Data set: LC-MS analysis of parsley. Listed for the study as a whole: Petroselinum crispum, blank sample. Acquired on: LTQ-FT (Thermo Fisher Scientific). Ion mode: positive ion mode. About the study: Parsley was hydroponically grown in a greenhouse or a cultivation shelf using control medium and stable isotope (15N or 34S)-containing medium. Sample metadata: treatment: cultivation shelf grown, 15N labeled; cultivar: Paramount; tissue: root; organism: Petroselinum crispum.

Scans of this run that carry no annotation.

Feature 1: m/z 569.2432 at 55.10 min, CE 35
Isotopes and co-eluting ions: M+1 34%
389.3145:100 390.4122:2 551.4128:5

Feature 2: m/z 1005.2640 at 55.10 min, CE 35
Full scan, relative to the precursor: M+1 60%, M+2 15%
337.0605:5 519.2213:28 709.9360:2 952.6604:2 967.3517:3 975.3682:100 987.4528:12

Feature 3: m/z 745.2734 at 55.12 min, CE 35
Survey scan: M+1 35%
493.3460:7 579.3250:56 596.8972:13 597.5197:29 633.3339:6 651.3998:8 708.6547:12 709.3871:55 726.6539:27 727.3519:100

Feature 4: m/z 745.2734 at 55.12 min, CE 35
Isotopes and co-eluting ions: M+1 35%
493.2952:4 579.4216:41 597.3201:31 615.2491:5 633.3809:4 651.3571:6 709.3794:50 710.4668:4 727.3406:100 728.3326:9

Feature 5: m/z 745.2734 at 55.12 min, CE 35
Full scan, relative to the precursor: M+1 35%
271.0992:16 433.2825:10 580.3804:36 597.5073:9 598.3917:25 652.4196:7 710.3446:57 711.4955:8 728.2972:100 729.3987:17

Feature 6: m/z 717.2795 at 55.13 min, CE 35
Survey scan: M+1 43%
551.3890:3 568.3312:11 569.3653:100 586.4180:3 587.3515:5 640.5859:4 641.4767:17 699.4311:4

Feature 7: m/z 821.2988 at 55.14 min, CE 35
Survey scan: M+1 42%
615.3007:3 655.4631:3 672.4152:10 673.4173:19 689.6575:5 690.5493:14 691.3834:20 785.5197:5 802.4185:32 803.4410:100

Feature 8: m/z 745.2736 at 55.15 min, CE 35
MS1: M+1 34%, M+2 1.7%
449.3342:5 578.5448:7 579.3445:47 596.3029:5 597.3686:37 651.5186:7 708.5488:11 709.3986:57 726.4637:22 727.3766:100

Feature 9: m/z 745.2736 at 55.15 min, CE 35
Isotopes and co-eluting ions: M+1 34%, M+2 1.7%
271.1154:27 433.1896:19 579.5748:10 580.4301:37 598.3986:31 652.4751:8 710.3917:49 711.4341:10 728.3437:100 729.3710:16

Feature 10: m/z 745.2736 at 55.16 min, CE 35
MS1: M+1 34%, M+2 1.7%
493.2581:4 579.4095:41 597.3330:31 615.3182:5 633.3723:4 651.3924:7 709.3586:51 710.4265:5 727.3322:100 728.3270:12

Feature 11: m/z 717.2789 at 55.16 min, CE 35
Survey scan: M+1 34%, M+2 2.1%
569.2755:100 586.4917:2 587.4531:4 640.6608:3 641.5192:15 699.5181:3

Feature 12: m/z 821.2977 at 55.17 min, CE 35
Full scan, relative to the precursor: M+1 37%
597.4053:3 655.4108:4 672.3598:9 673.5074:21 689.3234:3 690.3638:17 691.3426:23 785.5046:5 802.4113:36 803.4183:100

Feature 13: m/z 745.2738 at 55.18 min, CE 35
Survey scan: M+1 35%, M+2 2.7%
417.2819:6 493.2495:6 579.3055:61 597.3498:44 615.4284:7 651.3124:13 708.5873:17 709.4695:60 726.6002:32 727.3687:100

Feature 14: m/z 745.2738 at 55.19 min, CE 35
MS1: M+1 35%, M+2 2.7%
271.1351:62 433.1796:39 580.4141:35 585.3552:9 598.3821:22 599.4536:8 710.3650:54 711.4427:11 728.3443:100 729.3670:20

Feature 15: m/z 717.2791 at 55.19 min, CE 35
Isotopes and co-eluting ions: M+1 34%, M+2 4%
551.3262:3 568.5790:21 569.3763:100 586.3935:3 587.4035:6 640.3384:2 641.4531:18 699.4217:4

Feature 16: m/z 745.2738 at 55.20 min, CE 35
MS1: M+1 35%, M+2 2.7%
579.4016:40 580.4832:13 597.3329:30 598.4009:10 615.3800:7 651.3784:7 709.3715:48 710.4312:20 727.3442:100 728.3811:36

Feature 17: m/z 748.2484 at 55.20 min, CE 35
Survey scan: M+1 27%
271.1473:100 272.1776:9 433.1364:59 434.1414:11 581.4546:8 585.3159:13 599.3799:6 711.4415:15 729.3391:32 730.4673:6

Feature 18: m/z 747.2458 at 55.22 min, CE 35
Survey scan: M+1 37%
271.0781:100 433.2104:70 580.3980:31 585.3173:18 598.4395:23 599.4294:10 710.3100:45 711.3969:9 728.3667:87 729.3691:27

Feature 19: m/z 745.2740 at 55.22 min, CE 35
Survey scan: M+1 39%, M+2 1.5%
578.6416:8 579.4080:52 596.5438:10 597.4749:38 615.3284:8 651.5032:9 708.4899:11 709.3878:65 726.4816:25 727.3499:100

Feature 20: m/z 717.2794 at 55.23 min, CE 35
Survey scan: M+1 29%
569.2731:100 586.5461:2 587.3224:4 641.4111:15 699.4803:3

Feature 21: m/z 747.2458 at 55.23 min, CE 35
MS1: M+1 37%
271.1065:100 272.1790:7 433.1447:56 434.2899:7 581.4958:5 585.3223:14 599.4744:5 711.4420:8 729.3440:18 730.4635:4

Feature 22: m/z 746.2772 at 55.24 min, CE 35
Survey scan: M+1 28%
579.3504:40 580.3831:15 597.3455:37 598.3414:9 615.3082:7 651.3795:8 709.3511:48 710.3846:16 727.3542:100 728.3165:29

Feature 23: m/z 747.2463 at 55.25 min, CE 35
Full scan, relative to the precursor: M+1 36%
271.1099:100 433.1655:61 580.3887:19 581.4670:6 585.2758:17 598.3171:14 710.3420:28 711.4075:7 728.2926:53 729.4365:18

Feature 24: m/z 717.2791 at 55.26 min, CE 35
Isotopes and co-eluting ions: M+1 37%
551.4708:2 568.5781:17 569.3845:100 586.5936:3 587.4009:5 640.5312:3 641.4977:17 699.4998:3

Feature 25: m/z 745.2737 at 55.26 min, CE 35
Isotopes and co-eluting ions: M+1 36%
578.6121:9 579.3712:44 596.2379:10 597.3598:37 614.4804:7 615.3644:8 651.4604:10 709.3613:62 726.4443:24 727.3617:100

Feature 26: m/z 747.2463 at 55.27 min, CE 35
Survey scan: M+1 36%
271.0842:100 272.0997:14 433.1179:66 434.1532:13 581.4015:5 585.3253:15 586.2849:4 711.3141:8 729.3549:17 730.4149:5

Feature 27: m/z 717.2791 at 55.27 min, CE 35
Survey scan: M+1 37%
569.3607:100 570.3718:28 587.2549:6 641.3939:15 642.4173:4 699.4634:3

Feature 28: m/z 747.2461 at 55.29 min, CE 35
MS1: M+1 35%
271.1745:100 433.1124:54 580.4351:13 585.3958:16 598.3192:10 599.4597:4 710.4244:14 711.4372:5 728.3566:34 729.3564:15

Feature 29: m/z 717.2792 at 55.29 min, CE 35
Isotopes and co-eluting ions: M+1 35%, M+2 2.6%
568.3426:11 569.3685:100 587.2736:4 640.5729:2 641.4257:15 699.4267:4

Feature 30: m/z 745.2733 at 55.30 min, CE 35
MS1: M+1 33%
417.3301:6 579.4290:44 596.4355:8 597.3807:41 615.4230:9 633.4261:7 651.4233:7 709.3162:67 726.4653:18 727.4410:100
